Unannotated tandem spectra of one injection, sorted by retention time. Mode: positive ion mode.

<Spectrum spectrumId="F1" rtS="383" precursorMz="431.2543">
<masses>98.9830 109.0902 112.9986 123.1195 159.0107 169.0256 175.1494 225.0157 238.0679 244.0001 296.1982 298.8863 331.1789 365.2910</masses>
<heights>0.121 0.131 0.935 0.104 0.107 1.000 0.191 0.100 0.100 0.100 0.100 0.105 0.112 0.136</heights>
</Spectrum>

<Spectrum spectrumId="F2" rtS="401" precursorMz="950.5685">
<masses>106.0490 155.0103 184.0734 260.0504 341.3037 342.3091 354.3002 421.2679 422.2738 508.2995 509.3038 524.3685 526.3116 527.3174</masses>
<heights>0.067 0.141 0.076 0.068 1.000 0.207 0.096 0.290 0.093 0.166 0.080 0.078 0.266 0.078</heights>
</Spectrum>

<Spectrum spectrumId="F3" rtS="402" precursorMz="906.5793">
<masses>155.0100 198.0550 216.0636 310.3093 311.3128 341.3039 342.3074 343.3101 421.2715 464.3111 465.3152 482.3235 483.3257 484.3237</masses>
<heights>0.025 0.038 0.082 0.080 0.024 1.000 0.249 0.027 0.106 0.204 0.046 0.646 0.153 0.030</heights>
</Spectrum>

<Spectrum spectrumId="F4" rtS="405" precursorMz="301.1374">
<masses>112.9886 118.9205 136.9287 154.9407 158.1875 162.9441 163.1517 172.9485 184.0720 192.9543 210.9637 216.9756 298.3417 299.3453</masses>
<heights>0.166 0.285 0.884 0.528 0.215 0.161 0.191 0.412 0.515 0.325 0.521 0.168 0.248 1.000</heights>
</Spectrum>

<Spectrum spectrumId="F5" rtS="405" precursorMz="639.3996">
<masses>104.1046 124.0784 184.0724 185.0714 247.2011 328.1803 341.2962 342.3338 353.1870 506.3597 513.2610 524.3622 539.4210 639.4008</masses>
<heights>0.026 0.010 0.109 0.020 0.017 0.012 0.011 0.010 0.012 0.016 0.014 0.012 0.011 1.000</heights>
</Spectrum>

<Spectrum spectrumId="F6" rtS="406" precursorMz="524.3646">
<masses>104.1055 105.1078 124.9975 163.0123 166.0592 184.0721 185.0728 186.0741 258.1044 341.2977 342.3002 506.3499 507.3532 524.3623</masses>
<heights>0.425 0.026 0.173 0.015 0.052 1.000 0.153 0.024 0.081 0.123 0.024 0.135 0.029 0.307</heights>
</Spectrum>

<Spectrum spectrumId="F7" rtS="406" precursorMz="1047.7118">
<masses>104.1047 184.0695 185.0724 506.3488 507.3530 524.3617 525.3634 526.3652 538.3743 627.4556 1047.7130</masses>
<heights>0.117 0.231 0.013 0.050 0.017 1.000 0.312 0.047 0.017 0.018 0.190</heights>
</Spectrum>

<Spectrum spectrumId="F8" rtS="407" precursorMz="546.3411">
<masses>104.1047 105.1071 146.9783 184.0697 247.1990 341.2975 342.3005 443.2411 487.2693 488.2714 489.2751 506.3500 507.3495 546.3407</masses>
<heights>0.288 0.020 0.195 0.019 0.014 0.201 0.051 0.033 1.000 0.252 0.047 0.033 0.015 0.165</heights>
</Spectrum>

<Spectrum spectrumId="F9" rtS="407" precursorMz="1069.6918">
<masses>104.1046 105.1086 184.0692 487.2678 488.2722 524.3578 525.3613 538.3733 546.3408 547.3434 548.3441 701.2550 1047.7122 1069.6898</masses>
<heights>0.362 0.025 0.063 0.319 0.116 0.224 0.031 0.033 1.000 0.290 0.037 0.028 0.027 0.149</heights>
</Spectrum>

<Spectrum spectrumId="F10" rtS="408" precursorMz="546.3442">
<masses>104.1052 105.1080 146.9790 184.0698 247.2011 291.2263 341.2986 342.3010 443.2451 487.2717 488.2739 489.2763 506.3507 546.3426</masses>
<heights>0.272 0.020 0.188 0.022 0.016 0.020 0.185 0.035 0.017 1.000 0.237 0.048 0.034 0.153</heights>
</Spectrum>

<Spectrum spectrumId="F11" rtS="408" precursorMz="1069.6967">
<masses>104.1052 105.1099 184.0700 487.2713 488.2740 524.3613 525.3632 538.3793 543.8369 546.3434 547.3462 548.3495 1047.7133 1069.6945</masses>
<heights>0.377 0.022 0.057 0.302 0.098 0.207 0.048 0.030 0.024 1.000 0.290 0.031 0.025 0.148</heights>
</Spectrum>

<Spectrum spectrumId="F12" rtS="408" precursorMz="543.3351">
<masses>104.1048 146.9790 184.0703 240.0946 247.1994 341.2993 342.3022 443.2443 477.2184 487.2715 488.2728 506.3533 507.3531 543.3342</masses>
<heights>0.320 0.152 0.046 0.043 0.026 0.198 0.024 0.029 0.029 1.000 0.125 0.070 0.025 0.037</heights>
</Spectrum>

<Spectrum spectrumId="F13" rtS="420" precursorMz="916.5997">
<masses>142.0265 155.0087 198.0523 294.3144 295.3190 312.3257 313.3306 392.2901 423.2821 448.3173 449.3185 466.3275 467.3300 468.3347</masses>
<heights>0.016 0.056 0.028 0.233 0.067 0.159 0.039 0.034 0.026 0.104 0.039 1.000 0.225 0.049</heights>
</Spectrum>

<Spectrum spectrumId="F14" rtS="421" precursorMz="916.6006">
<masses>142.0280 155.0105 198.0524 294.3146 295.3174 312.3249 313.3272 392.2922 423.2851 448.3172 449.3202 466.3273 467.3299 468.3320</masses>
<heights>0.023 0.054 0.026 0.268 0.064 0.192 0.045 0.044 0.027 0.114 0.035 1.000 0.253 0.055</heights>
</Spectrum>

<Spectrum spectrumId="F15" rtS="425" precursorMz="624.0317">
<masses>289.9427 331.9533 351.9592 393.9698 413.9758 415.9729 455.9869 475.9921 477.9874 540.0040 541.0053 558.0132 622.0284 624.0306</masses>
<heights>0.014 0.022 0.014 0.028 0.020 0.021 0.021 0.030 0.054 0.139 0.018 0.040 1.000 0.027</heights>
</Spectrum>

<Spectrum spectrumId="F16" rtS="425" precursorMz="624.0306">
<masses>289.9424 331.9519 351.9586 393.9701 413.9752 415.9724 455.9849 475.9928 477.9877 540.0051 541.0070 558.0141 622.0283 624.0324</masses>
<heights>0.015 0.019 0.016 0.033 0.019 0.020 0.027 0.036 0.051 0.119 0.015 0.046 1.000 0.027</heights>
</Spectrum>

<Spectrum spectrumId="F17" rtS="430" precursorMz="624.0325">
<masses>269.9354 331.9521 351.9577 393.9690 413.9755 415.9706 455.9867 475.9919 477.9880 540.0044 541.0068 558.0143 622.0286 624.0323</masses>
<heights>0.011 0.020 0.012 0.024 0.019 0.018 0.032 0.031 0.052 0.119 0.019 0.040 1.000 0.024</heights>
</Spectrum>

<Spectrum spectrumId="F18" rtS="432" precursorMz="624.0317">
<masses>289.9443 331.9528 351.9588 393.9699 413.9755 415.9702 455.9849 475.9928 477.9874 540.0042 541.0062 558.0139 622.0289 624.0312</masses>
<heights>0.010 0.020 0.013 0.031 0.019 0.016 0.031 0.028 0.054 0.133 0.017 0.048 1.000 0.031</heights>
</Spectrum>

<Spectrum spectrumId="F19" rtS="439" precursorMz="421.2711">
<masses>98.9851 109.0725 112.9994 155.0106 156.0320 164.0124 169.0250 220.1374 222.9956 247.2399 253.2552 335.0207 339.2200 419.2807</masses>
<heights>0.173 0.131 0.596 0.367 0.117 0.121 1.000 0.127 0.132 0.190 0.126 0.121 0.212 0.172</heights>
</Spectrum>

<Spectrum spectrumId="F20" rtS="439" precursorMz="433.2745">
<masses>112.9964 119.0586 120.0911 121.0996 131.9959 152.9732 155.0082 161.0979 169.0247 205.1197 239.0574 281.0702 293.1510 321.2395</masses>
<heights>0.784 0.463 0.401 0.512 0.438 0.617 0.457 0.568 1.000 0.463 0.408 0.401 0.408 0.691</heights>
</Spectrum>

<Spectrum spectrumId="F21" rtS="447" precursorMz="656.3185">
<masses>136.0714 175.0167 181.0287 185.0750 283.1113 313.1201 369.1811 487.1270 543.1910 544.1948 599.2533 600.2485 601.2579 656.3224</masses>
<heights>0.179 0.398 0.403 0.176 0.148 0.413 0.771 0.208 1.000 0.184 0.547 0.306 0.167 0.218</heights>
</Spectrum>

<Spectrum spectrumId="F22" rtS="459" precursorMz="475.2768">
<masses>109.1016 129.1003 134.9809 135.0855 169.0271 209.0156 278.9152 288.7638 341.3036 342.3092 363.3562 443.2462 457.2923 475.2765</masses>
<heights>0.138 0.106 0.256 0.109 0.217 0.203 0.108 0.102 0.539 0.148 0.115 0.142 0.113 1.000</heights>
</Spectrum>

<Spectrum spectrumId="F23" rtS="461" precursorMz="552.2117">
<masses>104.1062 184.0721 211.9161 227.9470 229.9266 230.9354 239.9486 242.9534 245.9618 247.9374 255.9424 285.9529 369.3336 534.3895</masses>
<heights>0.155 1.000 0.212 0.141 0.413 0.101 0.084 0.075 0.075 0.250 0.073 0.475 0.120 0.074</heights>
</Spectrum>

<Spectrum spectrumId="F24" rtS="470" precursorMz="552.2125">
<masses>170.0008 184.0734 188.0105 202.0271 211.9149 229.9283 239.9447 242.9540 247.9366 257.9596 282.1278 285.9529 301.1442 319.1591</masses>
<heights>0.397 0.571 0.305 0.305 0.523 0.334 0.276 0.400 0.418 0.261 0.334 1.000 0.269 0.295</heights>
</Spectrum>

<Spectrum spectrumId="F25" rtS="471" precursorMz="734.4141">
<masses>184.0731 239.9466 257.9586 282.1284 338.1847 394.1183 395.1292 412.1310 413.1339 430.1405 466.1591 468.1553 469.1555 524.2141</masses>
<heights>1.000 0.425 0.270 0.513 0.192 0.172 0.188 0.177 0.218 0.455 0.222 0.629 0.201 0.286</heights>
</Spectrum>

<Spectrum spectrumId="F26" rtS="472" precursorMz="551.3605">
<masses>127.9914 129.9720 170.0015 184.0175 184.0730 188.0143 198.0318 202.0287 229.9270 247.9391 282.1259 283.1337 285.9525 319.1529</masses>
<heights>0.342 0.386 0.410 0.408 0.408 0.896 0.522 0.517 0.433 0.473 0.909 0.378 1.000 0.345</heights>
</Spectrum>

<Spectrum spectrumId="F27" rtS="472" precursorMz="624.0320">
<masses>289.9429 331.9523 351.9588 393.9693 413.9753 415.9709 455.9852 475.9916 477.9880 540.0051 541.0072 558.0143 622.0287 624.0310</masses>
<heights>0.011 0.021 0.014 0.035 0.022 0.021 0.025 0.032 0.050 0.122 0.016 0.043 1.000 0.029</heights>
</Spectrum>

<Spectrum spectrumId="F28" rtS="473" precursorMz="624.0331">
<masses>289.9419 331.9529 351.9579 393.9695 413.9748 415.9721 455.9864 475.9927 477.9872 540.0048 541.0062 558.0151 622.0291 624.0327</masses>
<heights>0.013 0.023 0.016 0.041 0.022 0.021 0.031 0.035 0.056 0.130 0.017 0.038 1.000 0.025</heights>
</Spectrum>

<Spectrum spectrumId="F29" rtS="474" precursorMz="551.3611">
<masses>170.0028 184.0714 209.9344 211.9173 227.9475 229.9282 230.9338 239.9470 242.9569 247.9385 255.9380 257.9597 262.9576 285.9522</masses>
<heights>0.238 0.271 0.214 0.684 0.570 0.874 0.274 0.292 0.269 0.444 0.362 0.298 0.234 1.000</heights>
</Spectrum>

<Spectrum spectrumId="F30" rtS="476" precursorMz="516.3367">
<masses>176.9893 220.0339 228.9715 260.0136 272.0541 322.3483 369.8004 393.3273 455.2822 461.3102 473.2946 473.9950 474.3013 516.3290</masses>
<heights>0.441 0.088 0.066 0.059 0.061 0.087 0.061 0.087 0.116 0.056 1.000 0.063 0.099 0.115</heights>
</Spectrum>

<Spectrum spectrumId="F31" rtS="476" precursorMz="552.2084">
<masses>184.0727 208.8474 209.9346 211.9136 227.9467 229.9249 230.9327 239.9454 242.9563 247.9343 257.9539 285.9510 322.3483 369.3315</masses>
<heights>0.441 0.168 0.163 0.384 0.191 0.550 0.237 0.345 0.172 0.467 0.205 1.000 0.191 0.244</heights>
</Spectrum>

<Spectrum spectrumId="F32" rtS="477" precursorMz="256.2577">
<masses>98.9555 115.9574 127.9554 128.9691 139.0740 158.1542 162.1030 168.0819 174.9910 189.8643 190.8723 215.9362 251.0411 256.2568</masses>
<heights>0.083 0.080 0.078 0.076 0.076 0.080 0.087 0.090 0.080 0.081 0.083 0.107 0.081 1.000</heights>
</Spectrum>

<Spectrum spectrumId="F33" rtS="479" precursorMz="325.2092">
<masses>114.0957 136.0560 137.8449 179.9840 184.2032 186.2189 205.1489 217.8819 219.8757 224.0661 233.8967 285.1745 291.1231 307.7417</masses>
<heights>0.199 0.202 0.208 0.242 0.284 1.000 0.232 0.208 0.196 0.196 0.419 0.309 0.199 0.202</heights>
</Spectrum>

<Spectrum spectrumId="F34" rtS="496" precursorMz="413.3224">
<masses>123.1161 125.0980 154.0200 156.9796 172.0251 180.0234 183.9841 190.8798 243.9879 273.0407 312.1633 321.2057 376.3187 413.3220</masses>
<heights>0.072 0.092 0.072 0.076 0.096 0.077 0.072 0.078 0.074 0.074 0.083 0.091 0.153 1.000</heights>
</Spectrum>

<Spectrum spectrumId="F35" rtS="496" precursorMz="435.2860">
<masses>113.0006 113.9654 132.0874 139.9971 146.0012 169.0250 184.0767 184.9831 198.0216 201.0210 203.0445 210.0378 228.0135 356.1778</masses>
<heights>0.231 0.209 0.170 0.161 0.161 1.000 0.192 0.148 0.161 0.161 0.161 0.187 0.148 0.168</heights>
</Spectrum>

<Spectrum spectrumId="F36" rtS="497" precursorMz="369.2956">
<masses>124.0885 135.1178 141.9602 143.0011 155.0032 156.0222 158.9958 163.1507 215.0352 281.1905 288.9902 324.1592 340.1853 369.2945</masses>
<heights>0.077 0.085 0.087 0.079 0.079 0.083 0.099 0.122 0.079 0.100 0.092 0.091 0.088 1.000</heights>
</Spectrum>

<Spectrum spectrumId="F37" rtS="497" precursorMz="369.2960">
<masses>58.0134 114.0927 137.1327 137.1541 169.0504 173.9179 245.9260 280.8106 281.1805 325.9475 335.7782 359.2304 366.8848 369.2975</masses>
<heights>0.076 0.082 0.075 0.077 0.075 0.076 0.074 0.073 0.101 0.085 0.072 0.072 0.076 1.000</heights>
</Spectrum>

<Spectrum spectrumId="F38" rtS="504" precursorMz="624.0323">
<masses>289.9417 331.9534 351.9600 393.9701 413.9752 415.9702 455.9871 475.9937 477.9883 540.0050 541.0076 558.0142 622.0284 624.0337</masses>
<heights>0.010 0.012 0.012 0.035 0.022 0.020 0.025 0.034 0.051 0.117 0.018 0.046 1.000 0.024</heights>
</Spectrum>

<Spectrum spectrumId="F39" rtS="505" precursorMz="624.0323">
<masses>289.9425 331.9522 351.9587 393.9702 413.9767 415.9705 455.9865 475.9927 477.9874 540.0044 541.0072 558.0155 622.0289 624.0326</masses>
<heights>0.012 0.024 0.016 0.034 0.025 0.018 0.029 0.033 0.063 0.132 0.019 0.045 1.000 0.023</heights>
</Spectrum>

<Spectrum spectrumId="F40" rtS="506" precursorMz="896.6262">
<masses>204.0868 264.2639 265.2705 272.2554 282.2804 458.1295 536.4960 554.5137 554.5884 555.5096 572.5236 573.5248 824.9073 825.4260</masses>
<heights>0.595 0.242 0.209 0.223 0.285 0.223 0.502 0.816 0.217 0.324 1.000 0.351 0.395 0.411</heights>
</Spectrum>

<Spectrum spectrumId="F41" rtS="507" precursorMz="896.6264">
<masses>204.0846 282.2765 300.2849 304.0868 536.5176 539.1719 539.6477 554.5130 555.5168 569.3317 572.5266 573.5225 824.9164 825.9340</masses>
<heights>0.501 0.262 0.283 0.313 0.260 0.191 0.223 1.000 0.549 0.203 0.641 0.521 0.319 0.274</heights>
</Spectrum>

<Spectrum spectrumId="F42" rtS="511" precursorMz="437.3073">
<masses>95.0878 113.0006 143.0850 144.9911 151.0171 155.0127 158.0192 160.0597 169.0267 170.0314 200.9898 257.0146 266.2862 435.3356</masses>
<heights>0.043 0.837 0.040 0.037 0.084 0.053 0.038 0.040 1.000 0.059 0.045 0.043 0.056 0.062</heights>
</Spectrum>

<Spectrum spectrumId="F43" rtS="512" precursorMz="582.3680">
<masses>95.0831 98.9811 135.1147 155.0065 173.0184 260.0502 323.3235 341.3328 397.3606 398.3642 399.3629 410.3566 411.3627 477.3195</masses>
<heights>0.049 0.065 0.049 0.207 0.120 0.061 0.049 0.066 1.000 0.274 0.055 0.114 0.063 0.107</heights>
</Spectrum>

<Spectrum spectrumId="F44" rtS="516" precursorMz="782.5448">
<masses>146.9772 184.0678 441.2202 467.2435 481.2509 577.5042 578.5081 599.4847 600.4858 601.4906 723.4722 724.4765 725.4812 782.5461</masses>
<heights>0.466 1.000 0.040 0.039 0.104 0.223 0.088 0.323 0.106 0.037 0.323 0.100 0.065 0.367</heights>
</Spectrum>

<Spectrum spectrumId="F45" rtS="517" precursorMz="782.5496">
<masses>146.9785 184.0692 467.2468 481.2560 577.5056 578.5091 579.5172 599.4885 600.4896 601.4989 723.4780 724.4794 725.4848 782.5510</masses>
<heights>0.839 1.000 0.036 0.032 0.201 0.089 0.031 0.496 0.212 0.047 0.306 0.175 0.066 0.456</heights>
</Spectrum>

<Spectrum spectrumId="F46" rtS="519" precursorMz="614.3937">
<masses>198.0310 224.0480 238.0628 275.0737 277.0854 278.0912 281.0793 295.0965 296.0998 332.1392 334.1565 335.1627 337.1643 352.1635</masses>
<heights>0.113 0.138 0.155 0.176 0.248 0.287 0.152 0.347 0.122 0.184 1.000 0.590 0.173 0.130</heights>
</Spectrum>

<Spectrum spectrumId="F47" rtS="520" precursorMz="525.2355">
<masses>104.1079 111.1208 125.0025 135.0601 155.0078 173.0201 184.0724 293.2909 341.3044 342.3076 354.2994 391.1623 423.1010 525.2350</masses>
<heights>0.083 0.066 0.105 0.073 0.069 0.094 0.512 0.066 0.146 0.088 0.078 0.102 0.069 1.000</heights>
</Spectrum>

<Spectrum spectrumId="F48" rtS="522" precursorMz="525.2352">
<masses>98.9851 136.0646 155.0139 184.0732 232.0079 239.1253 258.1073 341.3026 342.3077 350.3891 391.1637 459.7399 517.9734 525.2365</masses>
<heights>0.057 0.036 0.054 0.324 0.036 0.034 0.043 0.272 0.041 0.051 0.142 0.035 0.044 1.000</heights>
</Spectrum>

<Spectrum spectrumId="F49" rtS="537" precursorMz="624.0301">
<masses>331.9524 351.9586 393.9684 413.9757 415.9710 455.9859 475.9923 477.9877 540.0043 541.0075 558.0151 622.0283 624.0316</masses>
<heights>0.021 0.013 0.030 0.024 0.021 0.032 0.027 0.055 0.128 0.013 0.040 1.000 0.022</heights>
</Spectrum>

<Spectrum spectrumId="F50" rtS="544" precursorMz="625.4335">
<masses>310.1619 331.9518 351.9593 393.9707 413.9738 415.9674 455.9852 475.9912 477.9874 540.0036 541.0068 558.0144 622.0278 623.0301</masses>
<heights>0.024 0.031 0.027 0.050 0.034 0.030 0.035 0.038 0.068 0.170 0.053 0.053 1.000 0.375</heights>
</Spectrum>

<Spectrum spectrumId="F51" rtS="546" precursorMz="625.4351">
<masses>290.9248 331.9534 351.9611 393.9715 413.9749 415.9729 455.9857 475.9926 477.9891 540.0057 541.0085 558.0148 622.0276 623.0303</masses>
<heights>0.019 0.026 0.028 0.039 0.026 0.033 0.034 0.031 0.067 0.128 0.062 0.047 1.000 0.355</heights>
</Spectrum>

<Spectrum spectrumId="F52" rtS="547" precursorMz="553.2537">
<masses>103.0727 120.0912 129.0867 253.0625 264.9945 330.9874 361.3319 369.3350 394.2967 419.1820 449.1295 499.8622 550.2879 553.2552</masses>
<heights>0.085 0.074 0.074 0.070 0.070 0.082 0.072 0.082 0.077 0.096 0.075 0.089 0.078 1.000</heights>
</Spectrum>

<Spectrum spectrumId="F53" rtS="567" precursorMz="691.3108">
<masses>140.0654 184.0739 198.0309 212.0469 237.1223 324.1879 332.2507 336.1812 368.1996 391.1966 542.3526 661.6198 674.9233 691.3101</masses>
<heights>0.038 0.188 0.044 0.054 0.049 0.038 0.044 0.063 0.038 0.047 0.040 0.040 0.041 1.000</heights>
</Spectrum>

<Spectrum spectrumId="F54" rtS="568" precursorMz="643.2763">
<masses>115.9619 184.0684 184.8789 188.8732 197.9956 217.1230 224.0695 302.0945 326.1841 336.1616 375.1588 391.1558 623.3051 643.2751</masses>
<heights>0.031 0.044 0.037 0.033 0.034 0.037 0.032 0.033 0.036 0.032 0.041 0.048 0.047 1.000</heights>
</Spectrum>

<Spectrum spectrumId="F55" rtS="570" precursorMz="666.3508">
<masses>433.1420 439.3953 506.3467 539.9877 565.2326 566.2352 620.3143 621.2928 622.0142 622.2984 622.3689 623.0123 623.3027 625.9169</masses>
<heights>0.063 0.030 0.033 0.048 0.093 0.057 0.031 1.000 0.558 0.331 0.031 0.088 0.082 0.035</heights>
</Spectrum>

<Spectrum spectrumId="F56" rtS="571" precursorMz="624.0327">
<masses>331.9520 393.9702 413.9757 415.9724 455.9863 475.9916 477.9885 540.0046 541.0048 558.0150 621.3089 622.0282 622.3122 624.0323</masses>
<heights>0.017 0.045 0.033 0.024 0.033 0.035 0.061 0.121 0.018 0.046 0.038 1.000 0.025 0.029</heights>
</Spectrum>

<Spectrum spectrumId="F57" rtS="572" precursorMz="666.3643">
<masses>127.1518 173.0931 183.0363 184.0191 195.0786 257.0560 433.1857 540.0085 558.0211 621.3092 622.0257 622.3062 623.0358 624.0305</masses>
<heights>0.072 0.071 0.063 0.065 0.063 0.064 0.066 0.068 0.075 0.234 1.000 0.080 0.237 0.085</heights>
</Spectrum>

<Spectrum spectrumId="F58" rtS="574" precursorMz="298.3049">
<masses>115.9666 117.9657 130.1200 156.1715 207.1490 207.8763 210.8791 225.8813 233.8978 235.8779 245.1067 275.2553 291.8656 298.3058</masses>
<heights>0.066 0.054 0.103 0.039 0.040 0.040 0.040 0.064 0.041 0.037 0.041 0.037 0.042 1.000</heights>
</Spectrum>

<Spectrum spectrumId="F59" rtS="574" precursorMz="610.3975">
<masses>106.0511 155.0092 173.0186 173.0489 184.0670 238.8546 260.0473 335.1146 351.3649 425.3919 426.3988 438.3835 505.3473 576.3856</masses>
<heights>0.152 0.261 0.189 0.089 0.121 0.084 0.168 0.093 0.135 1.000 0.274 0.115 0.173 0.089</heights>
</Spectrum>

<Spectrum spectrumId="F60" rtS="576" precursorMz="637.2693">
<masses>147.1086 239.0314 337.0040 338.0073 393.0641 449.1147 469.0899 525.1503 526.1541 527.1577 581.2099 582.2135 583.2141 637.2703</masses>
<heights>0.110 0.079 0.356 0.067 0.328 0.048 0.099 0.365 0.119 0.049 1.000 0.278 0.052 0.347</heights>
</Spectrum>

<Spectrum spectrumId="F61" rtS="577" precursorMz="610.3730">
<masses>98.9773 123.1110 127.0464 131.0725 155.0023 169.9962 173.0117 189.9698 351.3458 387.2502 425.3768 426.3778 438.3658 451.7420</masses>
<heights>0.084 0.138 0.071 0.071 0.252 0.075 0.140 0.071 0.097 0.076 1.000 0.355 0.182 0.077</heights>
</Spectrum>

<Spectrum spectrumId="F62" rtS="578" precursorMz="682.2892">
<masses>147.1013 336.9874 393.0441 394.0502 525.1233 526.1281 527.1284 581.1796 582.1823 583.1880 584.1935 637.2358 638.2386 639.2409</masses>
<heights>0.070 0.255 0.253 0.142 0.181 0.254 0.086 0.762 1.000 0.516 0.072 0.609 0.576 0.259</heights>
</Spectrum>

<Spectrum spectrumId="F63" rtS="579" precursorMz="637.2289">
<masses>147.0985 239.0172 295.0732 336.9828 337.9854 393.0385 394.0421 469.0597 525.1159 526.1176 581.1721 582.1738 583.1758 637.2273</masses>
<heights>0.110 0.061 0.031 0.449 0.039 0.480 0.060 0.098 0.383 0.117 1.000 0.304 0.057 0.302</heights>
</Spectrum>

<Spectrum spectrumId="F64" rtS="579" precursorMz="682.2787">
<masses>336.9826 337.9863 393.0373 394.0444 525.1121 526.1210 581.1708 582.1735 583.1754 584.1795 637.2280 638.2304 639.2292 640.2339</masses>
<heights>0.235 0.106 0.309 0.164 0.285 0.263 0.750 1.000 0.347 0.102 0.417 0.508 0.386 0.074</heights>
</Spectrum>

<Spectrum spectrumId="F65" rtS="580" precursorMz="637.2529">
<masses>147.1042 239.0262 295.0846 336.9958 337.9973 393.0533 394.0556 469.0771 525.1354 526.1387 581.1939 582.1967 583.1965 637.2508</masses>
<heights>0.110 0.065 0.037 0.390 0.051 0.428 0.084 0.082 0.400 0.102 1.000 0.310 0.056 0.322</heights>
</Spectrum>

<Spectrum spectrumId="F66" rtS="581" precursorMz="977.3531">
<masses>127.8482 305.2871 361.8941 449.9687 525.1110 581.1947 582.2000 637.2474 638.2517 659.2301 659.3132 660.2336 661.2347 662.2468</masses>
<heights>0.040 0.039 0.039 0.044 0.042 0.197 0.044 0.207 0.167 1.000 0.053 0.685 0.140 0.041</heights>
</Spectrum>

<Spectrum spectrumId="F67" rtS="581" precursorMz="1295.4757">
<masses>147.9778 184.0538 257.2068 282.2680 335.0913 366.1084 467.9074 491.5805 500.7853 659.2289 660.2307 677.1874 790.7913 1124.4854</masses>
<heights>0.151 0.110 0.112 0.110 0.151 0.144 0.112 0.108 0.114 1.000 0.445 0.133 0.127 0.125</heights>
</Spectrum>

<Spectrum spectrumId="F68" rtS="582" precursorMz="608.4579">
<masses>104.1070 124.9986 152.0249 155.0087 173.0199 184.0714 185.0760 186.9906 226.0654 425.3949 426.3975 438.3844 505.3537 608.4546</masses>
<heights>0.409 0.138 0.141 0.110 0.162 1.000 0.121 0.108 0.133 0.719 0.154 0.125 0.151 0.270</heights>
</Spectrum>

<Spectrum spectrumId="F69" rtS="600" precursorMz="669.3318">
<masses>138.0541 181.0255 245.0935 264.2669 283.1092 369.1809 540.0050 557.2046 613.2686 614.2712 622.0280 623.0330 624.0320 669.3296</masses>
<heights>0.131 0.215 0.130 0.135 0.130 0.390 0.156 0.198 0.329 0.116 1.000 0.312 0.132 0.287</heights>
</Spectrum>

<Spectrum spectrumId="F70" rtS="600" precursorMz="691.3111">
<masses>184.0730 197.0279 204.0820 253.0877 261.9551 291.1568 295.2036 400.9158 465.2939 473.2934 475.9700 623.1385 635.2504 691.3130</masses>
<heights>0.133 0.087 0.158 0.090 0.087 0.099 0.116 0.093 0.097 0.094 0.088 0.099 0.096 1.000</heights>
</Spectrum>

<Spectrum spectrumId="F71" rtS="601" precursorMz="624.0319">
<masses>289.9423 331.9535 351.9593 393.9698 413.9765 415.9701 455.9858 475.9922 477.9883 540.0051 541.0089 558.0131 622.0287 624.0320</masses>
<heights>0.013 0.016 0.017 0.037 0.026 0.025 0.031 0.034 0.062 0.129 0.015 0.046 1.000 0.023</heights>
</Spectrum>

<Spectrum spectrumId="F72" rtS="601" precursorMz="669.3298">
<masses>140.0676 245.0996 264.2690 272.1741 369.1839 370.0477 370.1864 430.5253 506.3374 557.2014 614.2635 622.0262 623.0281 669.3231</masses>
<heights>0.082 0.092 0.083 0.083 0.232 0.082 0.138 0.085 0.079 0.138 0.145 1.000 0.251 0.090</heights>
</Spectrum>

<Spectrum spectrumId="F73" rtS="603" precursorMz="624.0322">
<masses>331.9525 351.9600 393.9699 413.9747 415.9704 455.9855 457.9837 475.9917 477.9886 540.0052 541.0075 558.0154 622.0289 624.0330</masses>
<heights>0.025 0.017 0.030 0.025 0.027 0.031 0.013 0.038 0.065 0.140 0.020 0.043 1.000 0.034</heights>
</Spectrum>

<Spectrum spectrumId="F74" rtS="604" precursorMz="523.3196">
<masses>151.0020 159.0731 169.0285 184.0715 185.0738 341.3008 365.2567 381.2980 403.2787 463.3014 464.3060 465.3078 506.3728 523.3156</masses>
<heights>0.144 0.204 0.219 0.540 0.171 0.161 0.169 0.253 0.209 0.569 0.226 0.188 0.186 1.000</heights>
</Spectrum>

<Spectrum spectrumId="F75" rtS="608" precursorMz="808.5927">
<masses>121.1047 146.9838 147.9872 184.0754 467.2566 603.5423 604.5475 625.5242 626.5268 627.5314 749.5186 750.5222 751.5224 808.5930</masses>
<heights>0.038 1.000 0.045 0.432 0.043 0.337 0.121 0.630 0.272 0.097 0.622 0.293 0.077 0.746</heights>
</Spectrum>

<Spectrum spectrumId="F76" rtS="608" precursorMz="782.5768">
<masses>125.0015 146.9838 184.0761 185.0795 441.2463 577.5259 578.5281 599.5068 600.5100 722.5556 723.5009 724.5081 780.5673 782.5756</masses>
<heights>0.023 0.174 1.000 0.014 0.011 0.043 0.019 0.086 0.028 0.011 0.057 0.027 0.010 0.112</heights>
</Spectrum>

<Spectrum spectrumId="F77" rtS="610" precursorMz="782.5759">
<masses>121.1038 125.0016 146.9841 184.0759 185.0802 265.2508 577.5298 578.5294 598.5590 599.5066 600.5127 723.5016 724.5049 782.5790</masses>
<heights>0.017 0.022 0.155 1.000 0.015 0.017 0.061 0.024 0.011 0.089 0.026 0.060 0.027 0.105</heights>
</Spectrum>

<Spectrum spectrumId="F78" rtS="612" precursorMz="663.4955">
<masses>142.0082 159.9817 169.8994 170.0036 173.9981 184.0209 188.0178 259.1233 338.1986 352.2034 375.2235 506.2953 540.0248 622.0360</masses>
<heights>0.146 0.168 0.125 0.155 0.158 0.246 0.174 0.119 0.255 0.135 0.300 0.119 0.132 1.000</heights>
</Spectrum>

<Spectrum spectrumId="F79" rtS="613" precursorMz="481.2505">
<masses>119.0902 123.0864 125.0014 151.1095 151.9904 188.9830 227.0171 252.0949 275.0864 308.1561 339.1960 341.3064 357.2106 481.2493</masses>
<heights>0.101 0.103 0.099 0.098 0.109 0.110 0.101 0.120 0.109 0.099 0.115 0.183 0.172 1.000</heights>
</Spectrum>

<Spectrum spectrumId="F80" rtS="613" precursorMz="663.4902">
<masses>133.9639 143.1369 170.0061 331.2183 336.1784 338.1911 338.2517 357.2125 359.2525 375.2271 385.2470 540.0129 622.0302 623.0244</masses>
<heights>0.125 0.144 0.218 0.155 0.163 0.196 0.110 0.226 0.260 0.140 0.113 0.157 1.000 0.114</heights>
</Spectrum>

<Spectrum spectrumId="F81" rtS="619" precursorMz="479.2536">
<masses>99.0753 166.9948 186.9487 221.9580 223.9525 241.9734 243.1310 313.7248 335.0082 342.2946 357.1979 370.7302 383.2147 479.2530</masses>
<heights>0.102 0.114 0.133 0.103 0.096 0.096 0.106 0.096 0.100 0.127 0.125 0.108 0.105 1.000</heights>
</Spectrum>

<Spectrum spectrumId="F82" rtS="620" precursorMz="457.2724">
<masses>151.1441 155.0090 191.9829 241.1146 253.0809 289.0957 290.0849 329.1603 345.1504 346.1543 347.1513 359.9443 401.2155 402.2114</masses>
<heights>0.101 0.105 0.100 0.101 0.101 0.224 0.108 0.104 0.386 0.209 0.108 0.101 1.000 0.379</heights>
</Spectrum>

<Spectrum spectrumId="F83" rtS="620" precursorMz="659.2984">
<masses>115.9907 160.8936 184.0662 186.0682 211.0888 228.1351 253.1650 323.9161 354.1771 399.3443 422.6662 464.5235 483.1670 659.3000</masses>
<heights>0.035 0.037 0.049 0.034 0.038 0.034 0.039 0.037 0.052 0.035 0.034 0.036 0.034 1.000</heights>
</Spectrum>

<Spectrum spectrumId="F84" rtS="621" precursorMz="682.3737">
<masses>165.0254 165.0551 239.0714 297.1175 353.1741 506.3374 521.9451 525.1935 581.2567 582.2568 637.3167 637.4545 638.3210 639.3207</masses>
<heights>0.178 0.104 0.120 0.238 0.796 0.135 0.108 0.169 0.548 0.146 1.000 0.108 0.412 0.157</heights>
</Spectrum>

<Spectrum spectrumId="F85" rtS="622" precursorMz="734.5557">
<masses>184.0685 252.2600 264.2618 265.2588 282.2716 300.2804 536.4892 537.4915 554.4980 555.5012 556.5093 572.5062 573.5107 734.5486</masses>
<heights>1.000 0.113 0.141 0.135 0.546 0.279 0.169 0.102 0.739 0.250 0.104 0.385 0.194 0.115</heights>
</Spectrum>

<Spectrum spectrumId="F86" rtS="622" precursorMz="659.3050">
<masses>109.0948 127.0344 139.0335 168.0605 184.0660 203.1383 231.0646 292.1274 332.1557 354.1874 410.1647 468.1329 508.0605 659.3074</masses>
<heights>0.047 0.053 0.053 0.048 0.046 0.061 0.043 0.050 0.046 0.066 0.047 0.053 0.052 1.000</heights>
</Spectrum>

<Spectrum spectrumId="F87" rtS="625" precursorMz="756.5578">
<masses>91.9516 101.0705 124.9985 143.0048 184.0729 185.0759 271.2393 307.2995 363.2851 364.2872 392.2939 615.5805 697.4680 756.5561</masses>
<heights>0.019 0.019 0.026 0.020 1.000 0.022 0.017 0.024 0.022 0.022 0.018 0.017 0.019 0.962</heights>
</Spectrum>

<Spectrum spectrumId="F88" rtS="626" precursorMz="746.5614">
<masses>95.0848 124.9958 158.9707 184.0724 184.1020 184.2188 185.0777 267.2672 308.2936 309.3010 339.2851 504.3413 605.5499 606.5523</masses>
<heights>0.057 0.047 0.038 1.000 0.068 0.040 0.171 0.046 0.058 0.051 0.048 0.041 0.258 0.135</heights>
</Spectrum>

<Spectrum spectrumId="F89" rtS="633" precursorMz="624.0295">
<masses>289.9412 331.9519 351.9569 393.9677 413.9743 415.9683 455.9837 475.9885 477.9867 540.0022 541.0064 558.0129 622.0255 624.0286</masses>
<heights>0.022 0.022 0.016 0.039 0.023 0.026 0.031 0.032 0.049 0.132 0.023 0.047 1.000 0.031</heights>
</Spectrum>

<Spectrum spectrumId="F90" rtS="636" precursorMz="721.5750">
<masses>124.9950 163.0571 179.0310 183.9816 184.0705 185.0728 186.0733 189.9610 264.2625 274.0864 297.1598 520.5253 711.8322 719.5752</masses>
<heights>0.040 0.034 0.032 0.030 1.000 0.133 0.047 0.035 0.122 0.068 0.032 0.049 0.029 0.057</heights>
</Spectrum>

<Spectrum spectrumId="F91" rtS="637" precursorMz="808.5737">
<masses>109.1008 146.9807 184.0718 207.9949 341.2972 603.5282 604.5395 625.5065 626.5112 627.5189 749.4997 750.5139 751.4993 808.5729</masses>
<heights>0.040 0.082 1.000 0.075 0.041 0.101 0.084 0.096 0.038 0.043 0.087 0.059 0.059 0.130</heights>
</Spectrum>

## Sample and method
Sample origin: Homo sapiens
Mass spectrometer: maXis
Method: organic extract, maXis
Material: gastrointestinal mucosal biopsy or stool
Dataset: Human dataset
Accession: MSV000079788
